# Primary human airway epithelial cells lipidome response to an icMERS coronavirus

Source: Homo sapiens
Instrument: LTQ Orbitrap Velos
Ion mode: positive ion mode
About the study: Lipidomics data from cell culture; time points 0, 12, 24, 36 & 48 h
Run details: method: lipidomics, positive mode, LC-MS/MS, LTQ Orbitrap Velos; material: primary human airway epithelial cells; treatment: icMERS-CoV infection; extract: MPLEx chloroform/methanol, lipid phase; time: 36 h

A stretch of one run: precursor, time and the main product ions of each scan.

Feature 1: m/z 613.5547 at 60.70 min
279.3155/79
355.0717/8
356.0909/12
357.1522/25
358.1249/18
501.5627/8
557.5236/100
577.7809/10
595.6920/90
596.4233/12

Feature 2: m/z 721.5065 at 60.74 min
184.1003/100
185.0594/10
371.0645/55
371.7848/3
579.6506/9
580.6705/19
704.0128/2

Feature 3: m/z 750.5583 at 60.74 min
120.9659/21
164.0083/24
184.0734/100
185.0772/24
186.0776/24
279.2645/7
361.2729/14
587.5503/9
609.5728/13
707.4962/22

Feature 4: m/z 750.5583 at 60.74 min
184.1046/15
361.3535/9
364.2344/9
390.3807/40
607.6510/38
608.6990/13
609.6949/82
663.5870/17
707.5789/100
732.7230/20

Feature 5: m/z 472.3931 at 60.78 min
454.5402/100

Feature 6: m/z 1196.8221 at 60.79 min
591.2630/40
676.3881/42
711.0721/44
786.6334/63
842.5977/69
872.8735/52
1035.0656/100
1055.0565/64
1179.0275/53
1187.6946/49

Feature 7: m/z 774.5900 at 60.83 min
184.0553/41
185.0468/4
631.6910/7
632.8025/18
633.6950/100
756.7676/3

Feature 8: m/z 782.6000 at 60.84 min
146.9818/45
184.0734/100
293.3025/4
390.2802/4
391.3192/24
392.3239/44
393.3277/31
577.5159/20
599.5006/49
723.4886/28

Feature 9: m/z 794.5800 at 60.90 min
184.0267/7
614.7598/14
631.7874/2
632.7209/4
653.6475/62
670.7273/17
671.6471/6
735.6106/39
751.6130/100
752.5759/2

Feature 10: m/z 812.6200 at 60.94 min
184.0624/100
184.8136/5
627.6451/2
629.7742/3
671.7098/4
752.8597/4
753.6862/26
754.6943/10
794.8087/5

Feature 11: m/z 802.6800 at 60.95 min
184.0414/35
185.1028/7
412.3569/7
640.1268/6
640.7328/67
661.7078/30
679.7247/9
759.6547/100
784.8148/9
802.6897/5

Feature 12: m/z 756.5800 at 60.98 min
184.0733/53
267.2874/6
364.2631/13
365.2665/17
366.2699/8
366.3058/9
391.3208/43
392.3239/100
393.3272/78
615.5741/13

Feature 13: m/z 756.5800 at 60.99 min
364.3148/79
365.3198/100
366.3046/48
390.3463/6
391.3462/29
392.3738/52
393.3597/42
394.3181/8
615.6778/69
738.6902/42

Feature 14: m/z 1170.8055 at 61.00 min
584.3551/23
682.6630/29
683.7954/69
684.7866/52
967.9563/20
1008.9552/68
1017.2208/21
1109.9690/17
1111.3213/19
1153.0984/100

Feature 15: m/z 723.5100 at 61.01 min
184.0826/61
185.1486/20
371.0874/100
372.1053/64
373.0874/66
599.6847/38
663.5841/27
664.6100/83
705.0715/26
706.2712/79

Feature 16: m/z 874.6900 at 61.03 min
184.1594/16
687.8242/11
688.7693/11
689.7574/100
712.6835/7
788.7700/12
789.8751/7
815.7369/18
816.7422/13
856.7889/22

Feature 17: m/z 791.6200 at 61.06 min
125.0002/3
184.0735/100
185.0772/31
186.0779/24
187.0815/2

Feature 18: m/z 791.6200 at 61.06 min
184.0616/100
185.0831/44
186.0897/31
187.0999/4
526.5371/2
605.6864/3
606.7499/36

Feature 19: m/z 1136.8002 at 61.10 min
575.4261/51
586.6841/32
632.8167/41
650.0345/41
650.7993/100
678.4485/30
812.8022/63
974.9847/73
1104.3258/54
1118.9608/68

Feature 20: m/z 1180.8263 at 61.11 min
577.3928/32
604.5278/31
658.9025/38
693.8589/43
694.9334/100
857.0002/36
1000.9377/37
1019.0106/94
1121.0422/26
1163.0931/50

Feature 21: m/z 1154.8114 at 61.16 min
384.3209/46
498.7632/43
522.8745/47
567.3359/42
568.3513/50
593.4864/49
667.7939/100
668.8062/99
993.0881/50
1137.0685/74

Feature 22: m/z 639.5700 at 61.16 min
264.2688/8
265.2713/7
282.2795/14
283.2826/12
300.2897/16
301.2934/14
318.3005/9
319.3043/7
603.5905/13
621.6011/100

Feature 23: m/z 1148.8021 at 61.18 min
522.5217/100
546.5261/22
560.3137/22
562.4477/18
644.6984/35
661.8416/66
662.8638/59
810.6469/17
825.0668/18
986.9390/50

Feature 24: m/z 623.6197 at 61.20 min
264.2690/30
265.2698/25
282.2794/38
283.2807/15
300.2902/36
301.2934/32
310.3098/14
341.3602/9
605.6039/17
623.6112/100

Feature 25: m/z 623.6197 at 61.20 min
264.2678/7
265.3034/8
282.3100/11
283.3161/6
300.3427/13
301.3389/11
565.6369/100
567.3950/13
604.7183/11
605.7716/30

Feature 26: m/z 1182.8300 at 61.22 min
553.5945/38
568.3942/31
578.6885/65
580.3021/26
678.8106/37
696.7990/100
812.9379/32
813.9706/31
1020.9066/45
1165.3165/89

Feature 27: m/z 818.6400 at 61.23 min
124.9998/3
146.9817/3
184.0734/100
185.0772/33
186.0779/31
187.0812/6
759.5253/4
818.6483/7

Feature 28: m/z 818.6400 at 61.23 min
184.0573/20
185.0576/7
186.0124/8
631.6765/3
632.7249/5
633.6613/100
677.7365/4
759.6221/33
775.6398/12
800.7687/6

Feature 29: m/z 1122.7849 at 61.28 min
494.3473/23
522.4075/28
535.3518/27
536.3718/33
617.7646/58
634.7207/49
635.9479/24
961.0204/56
1104.9872/50
1122.7833/100

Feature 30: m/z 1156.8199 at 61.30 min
244.0859/56
358.7144/60
460.0612/58
740.6107/63
994.7208/100
1008.0666/60
1022.4119/57
1100.5529/60
1151.4553/80
1151.5768/80

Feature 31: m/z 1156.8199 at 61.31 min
522.5858/14
552.6091/18
572.3142/25
670.9148/34
787.7484/35
994.9846/100
996.0593/84
1111.8324/15
1121.0950/21
1138.8730/36

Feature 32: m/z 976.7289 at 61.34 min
372.1541/10
605.6868/5
633.7574/6
634.7767/26
651.8800/6
652.7751/8
796.8765/21
944.8699/5
958.7974/100
959.9377/10

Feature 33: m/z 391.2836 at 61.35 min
121.0493/11
149.0626/89
167.0318/12
261.2340/19
279.1347/100
292.3096/81
293.3065/50
299.3148/22
317.3017/23
373.3293/15

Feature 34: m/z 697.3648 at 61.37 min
323.3695/100
340.0592/20
341.1164/2
566.7095/4
660.8719/6
678.8491/66
679.8143/45
680.4452/83

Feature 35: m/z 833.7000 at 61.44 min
184.0422/100
185.0298/28
186.0314/9
648.8350/11
671.8376/6
774.7793/12
815.8889/18

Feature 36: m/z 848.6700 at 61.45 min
124.9998/1
146.9815/1
184.0736/21
185.0775/1
283.2632/2
311.2936/2
665.4712/1
848.6598/100

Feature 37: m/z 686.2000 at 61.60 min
149.0449/55
221.0843/46
225.0432/48
341.0177/42
343.0161/47
355.0702/49
357.0675/52
359.0287/93
360.0291/56
361.0261/100

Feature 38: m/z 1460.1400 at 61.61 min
339.3234/5
364.2238/13
367.3600/6
390.3384/3
392.3781/17
589.6241/15
712.7411/4
730.6265/100
952.9645/15
981.0354/14

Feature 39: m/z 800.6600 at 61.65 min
184.0134/28
184.9722/4
657.7483/7
658.7032/13
659.6588/100
660.2902/4
782.8580/6

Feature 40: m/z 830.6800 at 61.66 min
184.0398/100
185.0053/13
645.7616/20
650.7881/2
668.8472/10
689.7305/2
771.8092/4
772.7336/7
812.8143/51

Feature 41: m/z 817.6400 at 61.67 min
124.9999/7
184.0733/100
185.0771/27
186.0776/19
187.0811/2

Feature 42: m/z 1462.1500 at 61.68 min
392.3876/34
393.2998/17
590.6804/16
591.7205/12
730.6411/63
731.6912/100
732.7493/58
955.0150/13
982.0396/16
982.9929/22

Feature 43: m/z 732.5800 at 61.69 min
184.0735/100
339.2898/19
340.2931/32
341.2957/16
365.2657/3
367.3209/9
368.3244/16
369.3272/10
392.2923/3
393.2965/4

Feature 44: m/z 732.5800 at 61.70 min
184.0429/16
340.3387/23
364.3020/44
365.3010/50
366.2846/23
392.3392/73
393.3290/100
394.3082/51
713.6746/20
714.6830/36

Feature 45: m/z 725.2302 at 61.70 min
364.3219/58
390.3739/24
601.5876/28
608.8851/21
666.6946/36
681.6257/74
682.6266/33
706.7601/77
707.7262/100
708.5873/21

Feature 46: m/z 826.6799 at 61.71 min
184.0609/100
185.0304/11
643.8347/4
683.8495/9
684.7675/10
685.7179/98
686.3524/3
767.6748/68
768.7695/4
808.8557/16

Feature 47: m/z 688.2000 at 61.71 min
149.0450/41
221.0850/29
225.0433/33
343.0157/45
357.0682/54
359.0324/35
360.0292/34
361.0265/100
362.0265/43
363.0235/48

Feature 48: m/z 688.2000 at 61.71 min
283.2762/13
343.0225/15
357.1019/19
358.0935/8
359.1017/8
429.1436/15
430.1768/22
431.1477/100
432.1426/57
433.1465/86

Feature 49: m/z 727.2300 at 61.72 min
337.3581/10
363.4381/29
364.3148/100
365.3678/21
388.4044/10
390.4010/58
391.3153/24
683.5833/20
708.6884/32
709.7560/22

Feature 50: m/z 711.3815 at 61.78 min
319.3669/22
337.3473/100
340.0808/26
590.6296/14
591.6196/4
612.7272/11
665.5853/4
692.9130/21
693.9045/30
694.5182/50

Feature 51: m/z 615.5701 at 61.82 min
262.2774/5
264.3032/7
287.2660/13
293.3132/8
305.2670/67
315.2897/6
579.6302/12
596.8552/15
597.6678/100
598.4973/12

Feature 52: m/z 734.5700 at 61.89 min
184.0391/100
341.3475/7
392.3452/10
393.3614/23
394.3264/26
395.3234/17
592.6879/11
593.6752/34
715.7858/8
716.6962/12

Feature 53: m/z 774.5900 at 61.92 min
184.0081/100
184.9792/14
605.6324/2
631.7454/9
632.7177/12
633.6763/93
634.6116/2
731.6130/3
755.7648/2
756.8494/8

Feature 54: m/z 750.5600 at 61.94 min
120.9661/15
164.0085/23
184.0735/100
185.0773/31
186.0776/19
280.3003/46
294.3162/22
361.2749/11
626.5852/20
707.5029/12

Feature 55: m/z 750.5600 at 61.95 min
184.0227/31
280.2797/20
361.3705/21
364.2445/11
390.3146/70
609.6562/25
626.6721/64
663.5228/12
707.5807/100
732.7837/29

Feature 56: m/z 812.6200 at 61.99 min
184.0581/100
627.5735/3
629.7070/5
657.7687/2
671.7607/26
725.5310/2
752.6323/5
753.7013/21
754.6715/4
794.9371/2

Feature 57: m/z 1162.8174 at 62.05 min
656.8521/17
657.8981/48
658.8258/100
674.9266/25
675.8023/63
676.8832/90
838.9248/15
1000.9750/38
1145.0605/23
1162.8152/68

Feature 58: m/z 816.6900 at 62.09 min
124.9998/3
184.0735/100
185.0771/24
186.0778/12

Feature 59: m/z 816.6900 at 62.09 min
184.0587/100
185.0211/30
186.0432/14
631.6897/21
654.7533/5
798.8199/23

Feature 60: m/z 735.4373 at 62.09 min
95.0856/6
125.0001/6
184.0734/100
185.0772/23
186.0782/7
264.2693/15
266.2846/17
292.3000/6
294.3157/24
322.0127/4

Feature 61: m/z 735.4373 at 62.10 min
184.0114/32
184.9765/8
294.3047/7
321.9914/26
362.3447/28
379.4343/37
380.4053/100
612.7459/23
718.2784/11
719.3768/79

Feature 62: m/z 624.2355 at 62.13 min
149.0449/66
221.0844/100
222.0848/49
225.0430/97
226.0429/44
239.0950/75
240.0953/36
295.1029/41
296.1043/38
299.0617/39

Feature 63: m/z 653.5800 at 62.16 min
617.8133/6
635.7368/100

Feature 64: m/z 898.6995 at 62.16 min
95.0850/6
184.0735/100
269.9396/5
294.0888/18
308.1039/12
309.1038/7
310.1243/10
400.2962/6
538.7856/7
749.5351/6

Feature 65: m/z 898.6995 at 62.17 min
184.0529/9
294.1464/9
310.2032/7
713.7104/100
757.9126/8
838.9155/7
839.7877/10
840.8586/26
880.8809/22
881.7618/20

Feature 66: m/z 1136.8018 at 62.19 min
534.4052/19
631.0000/56
631.8090/47
632.8564/98
634.0048/31
648.8350/49
649.8953/59
650.8508/100
975.0105/68
1119.1240/31

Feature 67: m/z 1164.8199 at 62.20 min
556.4899/26
562.2807/100
578.4673/32
590.2505/26
660.9733/37
677.0927/33
677.7688/23
1119.0181/23
1147.1014/47
1148.1534/17

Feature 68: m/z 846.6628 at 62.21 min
184.0513/54
185.0553/18
186.0951/7
660.7567/8
661.8793/14
662.7957/100
706.6654/7
788.7762/44
789.9111/8
829.9178/20

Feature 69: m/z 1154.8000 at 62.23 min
498.5167/100
528.3640/73
544.4634/43
552.3881/82
577.2148/63
666.8798/69
785.7360/51
840.7180/42
843.0817/42
1137.0679/74

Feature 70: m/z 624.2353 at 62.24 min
149.0450/50
167.0555/17
221.0844/100
225.0430/94
239.0949/71
281.0512/23
295.1032/45
299.0618/44
355.0700/10
369.1218/17

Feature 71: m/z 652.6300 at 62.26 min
264.2687/17
265.2525/7
268.2632/5
282.2793/30
286.2745/5
300.2899/32
318.3004/15
335.3308/4
616.6029/15
634.6130/100

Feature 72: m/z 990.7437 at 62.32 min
258.1263/30
385.1436/45
428.9130/24
603.7621/29
666.7986/30
811.0281/25
914.7887/28
930.9861/31
932.9252/25
972.9786/100

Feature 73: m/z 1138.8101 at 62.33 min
534.3450/42
536.3447/25
562.2255/100
563.0140/42
578.2529/32
633.5950/28
650.8118/42
652.7426/30
1079.0686/25
1121.4622/34

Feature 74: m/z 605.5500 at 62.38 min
95.0856/21
97.1013/15
109.1013/16
111.1170/7
121.1012/10
123.1169/7
135.1168/10
265.2532/14
266.2564/7
605.5459/100

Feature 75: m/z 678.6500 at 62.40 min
184.0734/20
404.7542/2
440.2078/3
509.2738/3
510.2821/7
565.3442/18
566.3474/100
621.4062/7
622.4098/65
660.6271/4

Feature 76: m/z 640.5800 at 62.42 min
109.1015/5
264.2688/100
266.2851/5
282.2782/7
283.2631/20
292.3000/59
300.2873/5
362.3031/4
604.6078/5
622.6079/28

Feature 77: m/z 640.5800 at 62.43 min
264.2568/22
283.2623/7
292.3018/14
339.3305/34
340.3503/68
341.3401/47
605.6743/87
621.8274/6
622.7291/75
623.6284/100

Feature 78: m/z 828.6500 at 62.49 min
184.0370/100
184.9855/3
643.6630/16
645.7416/2
666.7013/12
687.1244/2
687.7682/2
768.6029/2
769.7063/12
810.8901/7

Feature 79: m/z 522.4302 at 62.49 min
117.0234/9
129.0182/7
143.0528/4
221.1133/100
503.5719/5
504.5424/9

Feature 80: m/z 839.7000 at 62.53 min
184.0512/100
184.9682/6
468.6843/25
469.6855/38
470.7352/16
656.8638/5
698.8378/5
780.7146/54
792.7025/5
821.9253/34

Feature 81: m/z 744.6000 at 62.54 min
184.0542/17
339.3427/3
364.3271/10
367.3795/5
378.4059/18
381.3958/4
392.4531/3
406.3787/16
603.6749/100
726.7515/10

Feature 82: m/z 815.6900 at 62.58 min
184.0674/100
185.0598/22
186.0600/5
797.8403/25

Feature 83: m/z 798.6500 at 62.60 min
184.0760/18
617.7475/5
618.7242/12
620.7678/2
636.7380/4
657.6974/100

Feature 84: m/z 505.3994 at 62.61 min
121.1123/4
123.0871/4
151.1406/5
283.2197/6
361.4391/4
421.4749/7
447.5460/9
475.1341/4
487.5706/100
488.4165/15

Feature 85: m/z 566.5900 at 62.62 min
267.3218/100
268.3217/5
281.3290/9
282.3172/11
299.3435/4
300.3710/15
309.3783/11
310.3537/14
548.6705/41
549.6400/6

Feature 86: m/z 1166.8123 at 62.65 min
556.5054/30
562.4585/68
563.3557/41
564.3745/100
580.2100/71
582.5251/67
584.1483/31
680.7960/59
988.3805/27
1149.2329/30

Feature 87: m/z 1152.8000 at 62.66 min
522.4186/50
523.3484/72
524.4751/85
550.2810/100
566.2087/49
592.4527/71
666.7252/56
828.8274/78
991.0852/62
1135.0754/59

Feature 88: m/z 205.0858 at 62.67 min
135.1803/8
137.0820/5
144.9818/10
149.0219/100
151.0793/4
159.1232/10
161.1534/8
177.2065/24
188.2003/10
197.2162/4

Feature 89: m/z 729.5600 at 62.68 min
339.2896/21
340.3015/12
364.3007/14
365.3035/11
366.3955/4
390.3158/100
391.3018/66
392.2834/5
710.6799/9
711.6741/23

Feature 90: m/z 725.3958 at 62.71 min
340.0551/26
351.4066/100
708.3309/62

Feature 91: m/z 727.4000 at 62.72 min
333.3585/35
335.4012/15
340.0843/16
341.0329/13
342.1078/14
351.4340/85
364.3750/16
708.7976/8
709.7966/39
710.4746/100

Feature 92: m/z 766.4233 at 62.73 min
264.2727/14
377.4007/10
390.3934/14
586.8170/30
625.6832/38
668.6566/10
707.5721/38
723.6296/100
748.1827/14
749.6952/15

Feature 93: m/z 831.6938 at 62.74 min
184.0472/100
184.9023/4
646.7181/10
690.7422/3
772.7583/2
788.6914/3
813.8167/15

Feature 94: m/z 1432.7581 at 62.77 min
580.2003/15
827.7766/100
830.8328/30
884.7877/31
972.8407/36
995.9221/33
1067.1083/32
1094.9382/15
1391.1329/24
1415.7098/17

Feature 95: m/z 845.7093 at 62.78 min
184.0254/19
659.7137/4
660.8733/10
661.7131/100
662.3320/3
684.7029/29
705.6371/6
787.5878/20
803.7059/4
828.7976/8

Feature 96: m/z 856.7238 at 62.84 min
104.9178/3
184.0733/100
185.0769/11
256.7588/3
549.1235/3
623.3686/3
663.0748/3
676.6606/10
694.6668/4
778.6685/3

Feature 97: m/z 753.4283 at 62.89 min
363.3047/20
364.3181/30
390.3175/86
391.3150/87
392.3312/8
655.7717/11
709.6412/81
710.6315/100
734.7174/10
735.6906/47

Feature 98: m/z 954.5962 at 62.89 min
129.9778/6
150.0432/7
184.0733/43
264.2700/12
333.9075/7
350.1517/100
378.1827/62
419.8290/6
725.4210/10
760.2748/7

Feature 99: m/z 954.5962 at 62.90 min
350.2193/86
364.3065/21
378.2543/83
392.2788/32
394.9758/22
584.7588/29
585.6880/28
859.6198/31
936.1180/57
937.0162/100

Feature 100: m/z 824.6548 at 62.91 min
184.0637/66
184.8219/3
641.7628/5
644.8484/3
683.7336/100
684.4209/4
765.7101/22
781.6980/9
806.9000/4

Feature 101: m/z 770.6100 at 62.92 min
184.0117/19
378.2759/9
381.3477/23
390.2711/90
404.2996/25
418.3265/7
432.4009/11
629.6250/100
711.6249/10
752.6906/23

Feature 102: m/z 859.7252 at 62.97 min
184.0602/100
184.8586/5
325.3054/4
673.7032/5
674.7675/59
696.8085/6
697.8535/15
800.8137/6
801.8503/8
841.8438/29

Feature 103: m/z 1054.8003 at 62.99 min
351.2078/16
449.2138/39
450.2708/34
468.2862/100
478.2473/25
480.3124/20
603.7897/20
1009.3168/18
1036.9191/69
1038.0242/25

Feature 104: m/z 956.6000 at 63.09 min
97.0288/3
184.0734/6
252.2685/13
264.2687/100
282.2791/14
292.3009/3
350.1566/2
368.3894/3
370.1184/3
616.6422/4

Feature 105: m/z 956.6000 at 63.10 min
264.2321/46
350.1895/5
602.7273/7
614.7855/100
616.7482/15
632.7181/98
794.8636/14
896.9967/6
938.0618/12
938.8470/16

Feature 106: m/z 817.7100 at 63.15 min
184.0268/100
185.0037/16
186.0930/6
631.6244/4
632.6560/40
676.6721/2
799.7571/19

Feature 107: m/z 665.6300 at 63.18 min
309.2790/15
311.2960/18
496.2695/31
497.2738/42
552.3325/43
553.3351/100
608.3976/15
609.3983/62
647.6205/51
665.6311/81

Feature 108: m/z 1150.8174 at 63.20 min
522.5062/100
546.3642/19
547.4817/22
548.3855/31
563.1865/14
646.8696/19
662.8533/22
663.7827/18
664.7291/40
1133.0555/27

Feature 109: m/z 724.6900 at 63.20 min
339.1667/3
340.0644/16
351.3698/100
390.3009/2
627.7844/2
666.8595/8
681.6660/4
682.5725/3
706.9969/7
708.4609/52

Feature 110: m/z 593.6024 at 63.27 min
310.3173/61
311.0889/5
327.3698/100
328.0648/4
574.7983/6
575.7379/40
576.7358/11
577.6900/2

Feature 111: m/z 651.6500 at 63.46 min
264.2963/9
265.2750/13
266.3204/11
283.3282/15
284.3384/10
301.3058/30
593.6832/71
632.7524/54
633.7500/100
634.7799/16

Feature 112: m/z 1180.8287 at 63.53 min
471.5102/22
523.4991/36
576.4894/100
577.4229/63
578.3905/29
694.9228/63
728.9722/22
1000.5670/38
1038.0712/23
1163.1523/97

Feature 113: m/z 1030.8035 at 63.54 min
402.3466/12
426.2844/10
428.3596/71
454.3449/17
625.7064/12
687.8546/51
723.5724/100
824.9523/11
1012.8999/57
1013.8793/11

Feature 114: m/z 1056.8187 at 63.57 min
356.3557/12
415.1864/9
454.2246/100
468.3606/35
470.5579/9
482.2574/11
496.3458/22
916.4672/10
1038.3433/16
1039.0409/36

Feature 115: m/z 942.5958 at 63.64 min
353.2964/22
356.1971/57
379.3343/24
457.3526/31
483.3595/23
561.3230/43
691.6088/51
769.5110/100
924.0348/22
925.0708/21

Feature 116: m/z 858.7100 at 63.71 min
184.0042/72
184.9925/12
673.6700/100
696.7880/5
798.8842/4
799.8131/6
800.8180/3
840.2308/4
840.9198/52
841.7874/3

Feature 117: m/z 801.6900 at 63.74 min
184.0458/100
184.7745/4
660.6777/36
783.7733/25

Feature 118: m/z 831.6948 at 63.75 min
184.0276/100
185.0090/13
475.4850/3
647.7844/7
773.3712/3
789.7819/2
814.7946/49
